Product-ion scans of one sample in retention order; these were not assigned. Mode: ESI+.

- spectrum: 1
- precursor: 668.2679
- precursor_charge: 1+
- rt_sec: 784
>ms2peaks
'71.0479','577'
'93.0693','532'
'121.0626','822'
'143.0854','556'
'189.0506','520'
'223.0730','618'
'281.1260','509'
'323.1373','577'
'351.1531','511'
'361.1517','547'
'362.1432','553'
'365.1551','601'
'379.1633','814'
'389.1437','773'
'393.1611','607'
'407.1620','999'
'417.1482','599'
'435.1512','842'

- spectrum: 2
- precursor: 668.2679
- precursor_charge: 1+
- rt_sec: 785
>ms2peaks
'379.1650','205'
'381.1033','198'
'391.1640','196'
'407.1597','515'
'409.1745','215'
'417.1407','244'
'425.1767','389'
'435.1485','465'
'436.1601','250'
'445.1338','194'
'453.1653','739'
'454.1733','349'
'463.1594','344'
'471.1754','321'
'481.1560','674'
'499.1718','999'
'500.1627','231'
'517.1825','640'

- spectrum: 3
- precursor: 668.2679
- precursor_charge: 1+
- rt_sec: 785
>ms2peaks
'225.0872','516'
'337.1471','391'
'351.1695','487'
'365.1543','423'
'379.1638','632'
'389.1548','637'
'391.1673','568'
'407.1602','950'
'417.1426','500'
'425.1707','916'
'426.1805','429'
'435.1572','999'
'448.1273','537'
'453.1693','696'
'463.1526','741'
'471.1723','466'
'481.1549','583'
'499.1710','572'

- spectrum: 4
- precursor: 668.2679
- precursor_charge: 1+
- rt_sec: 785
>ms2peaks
'121.0605','584'
'159.0784','693'
'171.0780','618'
'223.0721','877'
'225.0891','638'
'317.1205','541'
'335.1446','808'
'337.1007','587'
'361.1534','749'
'374.1196','849'
'379.1633','999'
'389.1523','734'
'391.1531','573'
'397.1773','688'
'407.1642','877'
'417.1464','811'
'425.1620','540'
'435.1501','536'

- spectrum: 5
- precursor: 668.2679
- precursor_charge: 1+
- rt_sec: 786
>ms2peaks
'379.1709','291'
'381.0953','287'
'391.1695','308'
'397.1798','276'
'407.1664','467'
'417.1459','369'
'425.1728','585'
'435.1616','650'
'437.1722','280'
'448.1316','320'
'453.1675','784'
'454.1672','402'
'463.1500','486'
'471.1686','556'
'481.1638','701'
'499.1693','999'
'500.1736','405'
'517.1830','890'

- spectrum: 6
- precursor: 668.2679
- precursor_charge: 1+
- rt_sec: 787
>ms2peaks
'225.0874','401'
'333.1462','320'
'361.1535','489'
'379.1655','363'
'381.0959','298'
'381.1721','510'
'389.1422','414'
'391.1683','487'
'407.1628','855'
'409.1791','494'
'417.1470','394'
'425.1733','678'
'435.1599','616'
'448.1284','444'
'453.1649','999'
'454.1673','355'
'463.1465','431'
'481.1546','534'

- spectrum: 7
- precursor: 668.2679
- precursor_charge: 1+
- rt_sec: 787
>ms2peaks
'71.0501','566'
'121.0647','659'
'169.0966','473'
'213.0895','578'
'223.0723','594'
'229.0855','558'
'305.1231','463'
'337.1538','641'
'345.1485','524'
'361.1566','755'
'363.1701','516'
'379.1698','999'
'389.1510','574'
'393.1603','498'
'407.1624','621'
'417.1418','716'
'435.1523','533'
'453.1661','596'

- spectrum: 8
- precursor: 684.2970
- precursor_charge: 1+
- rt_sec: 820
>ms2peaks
'119.0847','655'
'143.0842','320'
'169.0948','262'
'173.0578','264'
'225.0863','472'
'309.1453','288'
'311.1296','318'
'355.1491','265'
'365.1534','263'
'367.1494','268'
'377.1425','413'
'391.1681','333'
'407.1536','317'
'409.1775','868'
'419.1549','582'
'437.1709','999'
'438.1807','430'
'455.1833','449'

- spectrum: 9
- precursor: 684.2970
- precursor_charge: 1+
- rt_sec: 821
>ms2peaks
'119.0858','146'
'409.1789','148'
'419.1569','125'
'437.1724','430'
'438.1717','129'
'455.1812','382'
'456.1856','131'
'465.1566','138'
'469.1961','137'
'471.2065','140'
'483.1777','159'
'497.1891','371'
'498.1992','161'
'515.2024','999'
'516.2039','380'
'531.1708','244'
'534.1996','114'
'649.2429','153'

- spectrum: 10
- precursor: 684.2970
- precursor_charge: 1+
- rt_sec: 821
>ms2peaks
'83.0476','544'
'119.0833','795'
'145.0982','308'
'167.0750','331'
'225.0898','660'
'227.1064','340'
'349.1447','318'
'357.1140','304'
'363.1661','324'
'365.1510','300'
'377.1516','310'
'381.1827','485'
'391.1766','478'
'409.1785','841'
'410.1790','324'
'419.1594','500'
'437.1726','999'
'455.1833','540'

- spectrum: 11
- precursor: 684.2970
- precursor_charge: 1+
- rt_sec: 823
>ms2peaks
'83.0489','107'
'119.0834','171'
'219.1366','110'
'225.0871','146'
'437.1721','387'
'438.1765','121'
'453.1653','100'
'455.1819','234'
'456.1779','145'
'469.1878','140'
'471.1853','96'
'485.1696','97'
'497.1910','385'
'515.2028','999'
'516.2076','319'
'531.1672','136'
'533.2220','102'
'649.2630','116'

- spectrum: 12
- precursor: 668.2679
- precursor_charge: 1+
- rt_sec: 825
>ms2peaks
'223.0743','417'
'225.0853','503'
'361.1557','425'
'363.1650','383'
'379.1624','913'
'381.0919','326'
'381.1758','513'
'389.1507','422'
'407.1673','799'
'409.1646','560'
'417.1556','339'
'425.1734','808'
'435.1528','642'
'453.1677','999'
'454.1673','325'
'471.1775','479'
'481.1601','378'
'499.1711','631'

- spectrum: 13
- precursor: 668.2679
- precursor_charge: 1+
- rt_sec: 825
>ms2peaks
'119.0813','460'
'121.0641','854'
'183.0811','650'
'223.0738','674'
'225.0844','551'
'335.1563','515'
'341.1559','492'
'345.1517','575'
'349.1631','467'
'361.1544','999'
'363.1688','514'
'373.1565','482'
'375.1292','461'
'379.1648','862'
'380.1682','516'
'397.1775','449'
'407.1625','659'
'425.1665','733'

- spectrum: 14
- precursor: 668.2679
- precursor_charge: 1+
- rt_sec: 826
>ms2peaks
'223.0760','369'
'225.0915','403'
'379.1676','787'
'381.1727','345'
'389.1519','597'
'391.1656','296'
'397.1762','294'
'407.1611','757'
'409.1726','310'
'411.1528','299'
'425.1740','999'
'426.1738','319'
'435.1593','680'
'453.1675','707'
'471.1780','722'
'481.1580','523'
'482.1636','354'
'499.1652','301'

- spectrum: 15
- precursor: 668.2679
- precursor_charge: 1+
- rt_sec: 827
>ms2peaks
'105.0670','635'
'155.0840','509'
'157.0948','487'
'223.0713','878'
'225.0887','484'
'295.1392','526'
'335.1674','485'
'361.1511','999'
'363.1552','555'
'365.1597','430'
'379.1666','791'
'380.1540','467'
'381.1757','607'
'392.1381','542'
'397.1638','573'
'407.1640','761'
'425.1765','703'
'435.1562','441'

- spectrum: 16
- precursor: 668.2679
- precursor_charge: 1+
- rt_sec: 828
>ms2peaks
'119.0839','316'
'211.0766','371'
'223.0724','593'
'361.1558','420'
'379.1641','837'
'381.1778','366'
'391.1700','318'
'407.1567','711'
'408.1670','358'
'409.1752','402'
'425.1707','999'
'426.1720','367'
'435.1595','663'
'453.1677','977'
'463.1481','435'
'471.1764','422'
'481.1574','467'
'499.1716','469'

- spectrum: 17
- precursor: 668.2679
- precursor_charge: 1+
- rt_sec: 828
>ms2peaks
'105.0684','482'
'121.0619','459'
'223.0761','741'
'225.0905','604'
'319.1418','424'
'325.1354','384'
'333.1434','513'
'335.1425','513'
'351.1671','531'
'361.1530','536'
'363.1539','445'
'379.1638','999'
'389.1528','536'
'407.1627','852'
'409.1874','452'
'425.1689','884'
'453.1675','391'
'471.1796','387'

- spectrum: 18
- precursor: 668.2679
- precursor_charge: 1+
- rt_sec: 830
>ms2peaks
'211.0798','245'
'347.1428','227'
'379.1654','561'
'381.0881','266'
'381.1746','231'
'389.1507','248'
'391.1652','236'
'397.1636','237'
'407.1628','664'
'408.1734','222'
'409.1700','287'
'417.1519','274'
'425.1700','999'
'435.1555','529'
'453.1689','668'
'471.1761','413'
'481.1650','279'
'499.1679','268'

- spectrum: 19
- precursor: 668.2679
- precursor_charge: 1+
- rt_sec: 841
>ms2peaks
'213.0896','220'
'225.0904','589'
'259.0977','381'
'291.1208','252'
'407.1573','359'
'425.1700','460'
'435.1600','374'
'453.1637','681'
'454.1727','260'
'463.1501','314'
'471.1760','323'
'481.1626','547'
'482.1690','220'
'483.1761','227'
'499.1715','999'
'501.1935','265'
'517.1826','623'
'518.1915','227'

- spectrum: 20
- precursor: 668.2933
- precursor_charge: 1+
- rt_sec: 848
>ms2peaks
'83.0491','156'
'143.0843','141'
'199.0757','317'
'213.0906','227'
'225.0896','999'
'226.0931','173'
'227.1032','243'
'241.0833','166'
'243.1000','373'
'259.0954','805'
'291.1207','693'
'437.1711','201'
'455.1830','151'
'465.1659','247'
'483.1785','516'
'484.1808','172'
'501.1871','398'
'601.2390','176'

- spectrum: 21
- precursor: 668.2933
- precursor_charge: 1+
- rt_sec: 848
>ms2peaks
'83.0493','150'
'143.0834','121'
'171.0801','137'
'185.0928','224'
'197.0946','134'
'199.0755','406'
'213.0893','312'
'225.0897','999'
'226.0945','149'
'227.1036','163'
'229.0857','127'
'231.1000','110'
'241.0846','158'
'243.1001','239'
'257.0797','101'
'259.0941','358'
'437.1735','103'
'483.1791','98'

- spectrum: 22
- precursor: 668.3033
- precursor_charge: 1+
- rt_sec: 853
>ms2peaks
'143.0864','134'
'199.0743','300'
'213.0906','253'
'225.0902','999'
'227.1050','186'
'241.0847','202'
'243.1006','294'
'257.0799','144'
'259.0938','674'
'291.1205','573'
'437.1710','175'
'455.1792','148'
'465.1666','192'
'483.1757','512'
'484.1808','187'
'501.1868','350'
'502.1922','132'
'601.2432','143'

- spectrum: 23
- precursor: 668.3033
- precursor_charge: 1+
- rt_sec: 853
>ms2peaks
'83.0503','151'
'143.0848','188'
'171.0798','198'
'185.0941','296'
'197.0939','173'
'199.0748','404'
'213.0882','326'
'225.0897','999'
'226.0963','173'
'227.1046','230'
'229.0851','132'
'241.0852','207'
'243.1005','228'
'257.0789','121'
'259.0956','496'
'291.1199','116'
'437.1714','123'
'483.1786','107'

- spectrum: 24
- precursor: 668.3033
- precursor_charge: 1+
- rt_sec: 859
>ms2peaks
'185.0962','258'
'199.0763','402'
'213.0953','254'
'225.0891','999'
'226.0945','182'
'227.1068','434'
'229.0865','177'
'241.0887','245'
'243.1038','397'
'259.0934','607'
'291.1247','431'
'292.1231','198'
'437.1686','302'
'465.1694','257'
'483.1790','624'
'484.1817','216'
'501.1908','566'
'601.2317','179'

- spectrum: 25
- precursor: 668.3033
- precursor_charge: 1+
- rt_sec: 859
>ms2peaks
'83.0502','93'
'143.0834','144'
'171.0791','107'
'185.0945','157'
'197.0959','115'
'199.0755','273'
'213.0908','264'
'225.0886','999'
'226.0950','139'
'227.0982','113'
'241.0818','131'
'243.0994','166'
'257.0829','128'
'259.0943','398'
'381.1833','96'
'437.1729','117'
'465.1661','93'
'483.1735','128'

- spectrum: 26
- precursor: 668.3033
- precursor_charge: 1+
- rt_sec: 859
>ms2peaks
'83.0501','257'
'121.0588','174'
'153.0674','235'
'157.1001','308'
'171.0803','530'
'185.0933','478'
'197.0950','648'
'199.0760','444'
'201.0886','228'
'211.0715','178'
'213.0860','289'
'223.0732','201'
'225.0876','999'
'226.0926','196'
'229.0840','306'
'241.0828','224'
'243.0993','448'
'259.1129','182'

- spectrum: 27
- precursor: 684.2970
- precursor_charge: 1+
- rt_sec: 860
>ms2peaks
'335.1702','273'
'379.1661','866'
'380.1626','367'
'381.1803','310'
'407.1599','979'
'409.1793','638'
'413.1745','299'
'425.1739','999'
'437.1770','669'
'439.1907','446'
'453.1632','287'
'455.1873','450'
'471.1820','279'
'472.1779','266'
'485.1935','435'
'487.2161','271'
'497.1883','331'
'515.2028','331'

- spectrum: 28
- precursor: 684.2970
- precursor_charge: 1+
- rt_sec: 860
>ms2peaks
'83.0492','474'
'334.1611','375'
'335.1647','537'
'353.1545','363'
'361.1596','574'
'363.1691','705'
'379.1645','999'
'380.1734','487'
'381.1804','503'
'391.1615','485'
'393.1831','447'
'407.1624','855'
'408.1631','369'
'409.1747','741'
'425.1704','571'
'437.1642','509'
'439.1879','382'
'455.1769','528'

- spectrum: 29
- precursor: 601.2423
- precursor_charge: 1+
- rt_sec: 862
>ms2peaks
'55.0543','534'
'83.0502','999'
'119.0870','314'
'143.0833','312'
'195.0848','353'
'197.0859','329'
'223.0729','399'
'225.0855','533'
'239.0698','332'
'243.0978','311'
'259.1241','302'
'305.1201','298'
'321.1600','364'
'347.1502','381'
'391.1654','385'
'409.1793','395'
'410.1816','296'
'419.1671','301'

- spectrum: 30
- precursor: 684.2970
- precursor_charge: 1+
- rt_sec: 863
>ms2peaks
'379.1664','506'
'381.1805','381'
'407.1646','494'
'409.1669','281'
'425.1711','581'
'439.1855','643'
'443.1811','283'
'453.1629','332'
'467.1805','374'
'471.1711','588'
'485.1896','922'
'486.1868','341'
'503.2087','543'
'513.1893','310'
'515.2032','385'
'531.1928','999'
'532.2008','328'
'649.2604','418'

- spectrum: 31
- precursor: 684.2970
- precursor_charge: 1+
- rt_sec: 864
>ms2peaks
'363.1690','241'
'379.1645','826'
'380.1718','275'
'381.1816','375'
'393.1725','306'
'407.1637','999'
'408.1638','283'
'409.1764','295'
'413.1694','272'
'425.1711','986'
'426.1744','311'
'439.1866','623'
'443.1841','236'
'453.1702','306'
'455.1776','240'
'467.1775','224'
'471.1742','303'
'485.1958','351'

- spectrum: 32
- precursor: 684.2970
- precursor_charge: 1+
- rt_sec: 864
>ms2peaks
'309.1585','212'
'333.1650','367'
'335.1752','539'
'337.1683','233'
'351.1733','298'
'361.1618','447'
'363.1656','252'
'367.1700','231'
'379.1678','999'
'380.1699','430'
'381.1814','481'
'389.1564','248'
'393.1815','336'
'407.1602','831'
'408.1693','334'
'409.1866','306'
'425.1735','761'
'439.1898','248'

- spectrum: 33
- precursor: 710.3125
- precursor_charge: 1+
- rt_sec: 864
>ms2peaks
'83.0486','210'
'223.0706','195'
'225.0908','124'
'363.1735','138'
'407.1577','186'
'425.1660','142'
'435.1492','144'
'493.1914','267'
'494.1938','136'
'495.2187','120'
'499.1760','128'
'511.1923','134'
'521.1952','277'
'539.2013','999'
'540.2071','373'
'541.2138','153'
'557.2115','309'
'558.2256','122'

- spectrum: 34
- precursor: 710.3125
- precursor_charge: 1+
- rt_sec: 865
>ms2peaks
'83.0524','358'
'105.0725','511'
'167.0598','344'
'225.0884','643'
'341.1228','338'
'351.1316','325'
'352.1464','314'
'363.1731','440'
'391.1646','315'
'407.1616','532'
'435.1605','616'
'453.1670','313'
'479.1868','471'
'481.1644','562'
'511.2022','461'
'521.1824','378'
'539.2098','999'
'540.2015','362'

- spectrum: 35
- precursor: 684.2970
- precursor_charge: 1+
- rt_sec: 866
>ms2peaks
'83.0493','302'
'379.1651','505'
'407.1617','420'
'413.1684','258'
'425.1694','945'
'426.1783','268'
'439.1889','912'
'453.1691','310'
'467.1801','464'
'471.1770','742'
'485.1930','823'
'503.2016','668'
'504.2059','278'
'513.1855','440'
'515.1987','349'
'531.1973','999'
'532.2031','304'
'649.2585','528'

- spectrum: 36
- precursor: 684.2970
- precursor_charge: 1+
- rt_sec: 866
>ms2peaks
'83.0490','260'
'335.1738','291'
'363.1687','206'
'379.1672','999'
'380.1649','256'
'381.1825','389'
'389.1579','206'
'393.1779','239'
'407.1651','787'
'408.1663','256'
'409.1781','325'
'425.1711','931'
'426.1770','361'
'439.1870','485'
'440.1867','247'
'471.1727','379'
'485.1899','440'
'503.1967','270'

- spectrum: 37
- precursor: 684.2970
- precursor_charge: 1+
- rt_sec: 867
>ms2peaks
'83.0485','285'
'307.1444','195'
'333.1646','283'
'335.1774','595'
'351.1578','260'
'353.1527','240'
'361.1587','444'
'363.1735','256'
'367.1657','266'
'379.1694','999'
'380.1708','466'
'381.1841','316'
'407.1608','716'
'408.1641','299'
'409.1743','227'
'425.1702','687'
'426.1782','275'
'439.1816','340'

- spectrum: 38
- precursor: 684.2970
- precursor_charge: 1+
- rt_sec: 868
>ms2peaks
'379.1640','503'
'407.1606','596'
'408.1592','241'
'425.1712','999'
'439.1879','859'
'443.1802','250'
'453.1638','379'
'457.1999','318'
'467.1837','400'
'471.1760','790'
'472.1795','238'
'485.1948','884'
'486.1905','381'
'503.2022','544'
'513.1832','436'
'531.1935','937'
'532.2039','429'
'649.2667','362'

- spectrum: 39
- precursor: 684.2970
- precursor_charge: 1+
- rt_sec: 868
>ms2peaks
'335.1720','229'
'361.1596','187'
'363.1708','249'
'379.1649','999'
'380.1664','336'
'381.1852','242'
'382.1845','222'
'393.1794','291'
'407.1602','723'
'408.1637','217'
'409.1808','269'
'425.1740','726'
'426.1759','391'
'439.1910','678'
'440.1907','219'
'453.1655','345'
'471.1800','380'
'485.1947','225'

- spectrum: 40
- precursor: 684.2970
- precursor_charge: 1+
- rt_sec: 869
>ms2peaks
'379.1680','410'
'407.1638','455'
'409.1797','217'
'413.1787','222'
'425.1695','620'
'439.1853','605'
'440.1937','206'
'443.1777','205'
'453.1681','311'
'467.1843','317'
'471.1781','722'
'485.1937','999'
'486.1974','246'
'503.2061','397'
'513.1879','313'
'531.2007','960'
'532.1974','397'
'649.2601','359'

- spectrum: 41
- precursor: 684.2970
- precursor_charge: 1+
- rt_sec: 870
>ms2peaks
'335.1751','195'
'361.1543','230'
'379.1635','999'
'380.1715','346'
'381.1830','352'
'393.1873','226'
'407.1591','745'
'408.1691','210'
'413.1651','205'
'421.1743','200'
'425.1712','951'
'426.1727','257'
'439.1883','458'
'443.1813','236'
'453.1626','344'
'471.1745','277'
'485.1984','200'
'503.2015','204'

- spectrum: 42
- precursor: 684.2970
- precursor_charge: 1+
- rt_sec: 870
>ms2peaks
'83.0485','271'
'333.1633','423'
'335.1719','564'
'351.1621','261'
'361.1578','545'
'363.1740','380'
'367.1721','264'
'379.1676','911'
'380.1716','360'
'381.1790','445'
'389.1461','400'
'393.1777','315'
'397.1734','270'
'407.1588','999'
'408.1650','275'
'409.1759','345'
'425.1736','738'
'426.1712','308'

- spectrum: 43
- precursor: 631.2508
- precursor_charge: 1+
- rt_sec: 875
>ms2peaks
'55.0533','427'
'83.0489','579'
'105.0691','398'
'149.0598','501'
'177.0497','999'
'181.0815','426'
'183.0755','507'
'197.0958','415'
'209.0789','815'
'225.0866','467'
'315.1018','488'
'323.1381','414'
'347.1264','455'
'361.1495','579'
'365.1392','421'
'375.1401','564'
'377.1366','427'
'389.1481','458'

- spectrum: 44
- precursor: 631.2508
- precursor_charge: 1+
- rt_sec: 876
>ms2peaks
'209.0804','999'
'210.0846','204'
'225.0883','273'
'273.1707','248'
'361.1612','176'
'365.1378','144'
'377.1396','174'
'389.1507','339'
'407.1639','390'
'415.0972','327'
'417.1350','370'
'435.1565','538'
'436.1743','220'
'445.1431','195'
'453.1707','418'
'463.1466','287'
'467.1744','152'
'481.1558','367'

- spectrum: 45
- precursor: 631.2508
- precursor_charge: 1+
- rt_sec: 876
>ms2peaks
'55.0545','604'
'83.0486','841'
'105.0720','485'
'119.0866','769'
'149.0586','942'
'161.0561','519'
'169.0986','867'
'177.0550','718'
'197.0909','720'
'209.0861','999'
'333.1423','689'
'343.1337','568'
'347.1385','633'
'357.1128','581'
'361.1532','594'
'389.1472','554'
'395.1597','464'
'407.1443','607'

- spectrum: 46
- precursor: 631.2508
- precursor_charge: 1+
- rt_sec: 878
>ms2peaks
'83.0478','504'
'93.0685','395'
'137.0591','374'
'143.0829','367'
'149.0568','389'
'151.0764','423'
'177.0533','771'
'181.0838','999'
'209.0795','861'
'229.0960','360'
'333.1505','497'
'337.1380','361'
'347.1356','515'
'361.1486','529'
'364.1508','471'
'377.1480','372'
'390.1585','367'
'417.1398','384'

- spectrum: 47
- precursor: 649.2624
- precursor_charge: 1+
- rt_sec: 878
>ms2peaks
'83.0479','947'
'119.0854','446'
'225.0912','480'
'361.1645','409'
'363.1316','380'
'379.1593','410'
'389.1540','560'
'391.1681','417'
'407.1557','666'
'417.1495','679'
'435.1593','873'
'437.1709','337'
'445.1377','388'
'453.1609','500'
'463.1533','999'
'464.1485','360'
'481.1614','454'
'649.2574','416'

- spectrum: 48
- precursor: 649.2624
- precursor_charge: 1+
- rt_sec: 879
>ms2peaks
'83.0488','871'
'105.0680','779'
'119.0815','714'
'223.0733','960'
'225.0857','606'
'349.1563','713'
'361.1589','735'
'375.1285','579'
'377.1517','496'
'379.1653','743'
'380.1713','769'
'389.1473','922'
'405.1403','881'
'417.1465','668'
'425.1658','532'
'435.1517','999'
'437.1598','610'
'463.1565','854'

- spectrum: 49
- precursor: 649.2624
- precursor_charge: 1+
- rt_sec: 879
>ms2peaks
'55.0545','752'
'83.0502','570'
'105.0667','855'
'111.0876','742'
'119.0853','626'
'197.0916','834'
'225.0910','965'
'287.1187','502'
'319.1394','498'
'321.1521','494'
'333.1387','529'
'347.1341','551'
'359.1122','641'
'361.1412','999'
'375.1392','663'
'389.1527','752'
'391.1660','673'
'435.1449','596'

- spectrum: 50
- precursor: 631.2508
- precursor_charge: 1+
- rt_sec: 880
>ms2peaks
'83.0478','309'
'133.0641','179'
'209.0793','999'
'210.0807','141'
'225.0898','187'
'273.1669','265'
'347.1431','140'
'389.1544','162'
'407.1632','220'
'415.1033','373'
'417.1404','351'
'418.1448','159'
'425.1754','157'
'435.1576','523'
'453.1708','257'
'463.1466','165'
'481.1552','181'
'631.2589','246'

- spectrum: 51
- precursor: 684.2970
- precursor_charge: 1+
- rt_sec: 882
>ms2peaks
'391.1635','139'
'409.1746','238'
'427.1783','97'
'437.1743','531'
'438.1808','150'
'455.1820','349'
'456.1845','91'
'465.1660','92'
'469.1963','160'
'483.1754','146'
'497.1954','416'
'498.1984','111'
'515.2027','999'
'516.2059','357'
'517.2124','115'
'533.2100','116'
'649.2661','168'
'650.2620','108'

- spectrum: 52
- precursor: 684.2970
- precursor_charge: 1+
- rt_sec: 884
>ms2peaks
'391.1678','198'
'409.1774','189'
'419.1658','152'
'437.1738','692'
'438.1771','181'
'455.1833','458'
'456.1843','179'
'465.1697','135'
'469.1982','103'
'483.1761','211'
'497.1940','447'
'498.1925','180'
'501.1866','161'
'513.1893','104'
'515.2031','999'
'516.2078','324'
'533.2122','145'
'649.2610','183'

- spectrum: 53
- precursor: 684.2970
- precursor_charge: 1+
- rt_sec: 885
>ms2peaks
'223.0732','169'
'241.0841','224'
'363.1715','157'
'391.1634','301'
'409.1773','260'
'419.1615','244'
'437.1721','812'
'438.1782','255'
'455.1815','406'
'465.1655','161'
'469.1968','141'
'483.1778','248'
'497.1942','356'
'498.1991','129'
'501.1902','217'
'515.2019','999'
'516.2098','312'
'533.2078','174'

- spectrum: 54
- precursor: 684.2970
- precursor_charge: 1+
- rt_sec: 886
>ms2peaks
'223.0732','294'
'241.0838','510'
'363.1678','193'
'365.1536','190'
'377.1469','185'
'391.1625','549'
'409.1751','425'
'410.1759','250'
'419.1610','252'
'427.1776','236'
'437.1739','999'
'438.1759','395'
'455.1855','793'
'456.1826','296'
'469.1965','200'
'483.1820','182'
'497.1955','272'
'515.2096','324'

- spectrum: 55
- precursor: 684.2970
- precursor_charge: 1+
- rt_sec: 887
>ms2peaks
'223.0773','188'
'241.0842','454'
'363.1685','177'
'391.1668','431'
'409.1749','460'
'419.1625','243'
'427.1794','195'
'437.1726','999'
'438.1797','279'
'455.1841','601'
'456.1884','141'
'465.1670','234'
'483.1780','345'
'497.1913','410'
'501.1913','348'
'515.2013','760'
'516.2073','193'
'649.2590','176'

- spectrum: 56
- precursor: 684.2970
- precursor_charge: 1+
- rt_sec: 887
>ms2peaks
'223.0730','406'
'241.0826','459'
'363.1722','338'
'391.1661','599'
'392.1742','196'
'407.1560','163'
'409.1769','456'
'410.1836','196'
'419.1608','291'
'425.1746','179'
'427.1841','242'
'437.1735','999'
'438.1714','267'
'455.1826','422'
'456.1852','198'
'465.1638','155'
'497.1919','212'
'515.2100','331'

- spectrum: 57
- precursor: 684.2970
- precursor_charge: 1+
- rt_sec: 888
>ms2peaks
'143.0845','403'
'167.0845','333'
'185.0978','457'
'195.0727','383'
'199.1031','354'
'223.0781','819'
'241.0850','496'
'349.1534','355'
'361.1550','468'
'363.1731','442'
'377.1482','339'
'381.1803','379'
'391.1673','739'
'409.1775','999'
'410.1853','385'
'419.1587','645'
'437.1685','986'
'455.1775','562'

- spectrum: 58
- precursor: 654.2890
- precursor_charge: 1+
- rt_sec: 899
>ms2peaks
'83.0487','908'
'329.1493','251'
'335.1448','245'
'365.1880','264'
'391.1648','703'
'393.1620','231'
'409.1689','361'
'410.1732','226'
'419.1602','471'
'437.1717','999'
'447.1627','276'
'455.1822','963'
'456.1924','345'
'465.1669','784'
'483.1795','903'
'484.1847','368'
'501.1837','846'
'502.1927','250'

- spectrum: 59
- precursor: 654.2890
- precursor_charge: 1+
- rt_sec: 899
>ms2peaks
'83.0482','999'
'223.0705','600'
'225.0885','349'
'241.0898','291'
'329.1524','264'
'331.1378','375'
'363.1674','303'
'391.1647','453'
'392.1650','333'
'409.1792','470'
'410.1693','238'
'419.1535','529'
'437.1693','851'
'447.1656','329'
'455.1860','617'
'465.1688','399'
'483.1746','443'
'501.1848','256'

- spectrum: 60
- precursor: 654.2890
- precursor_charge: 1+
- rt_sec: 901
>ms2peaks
'83.0489','999'
'223.0770','333'
'225.0901','355'
'237.0927','218'
'241.0852','333'
'329.1501','304'
'347.1665','221'
'363.1706','328'
'381.1779','279'
'391.1656','461'
'409.1731','488'
'419.1578','377'
'437.1738','489'
'438.1725','287'
'455.1822','608'
'456.1884','262'
'465.1654','313'
'483.1772','510'

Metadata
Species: Sarcandra hainanensis
Instrument: 6520B Q-TOF LC/MS
Study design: UPLC-MS/MS profiling of a Sarcandra hainanensis plant extract to discover lindenane sesquiterpenoids. Runs differ only by the precursor m/z range acquired; there is no comparison between experimental groups.
Material: plant extract
Title: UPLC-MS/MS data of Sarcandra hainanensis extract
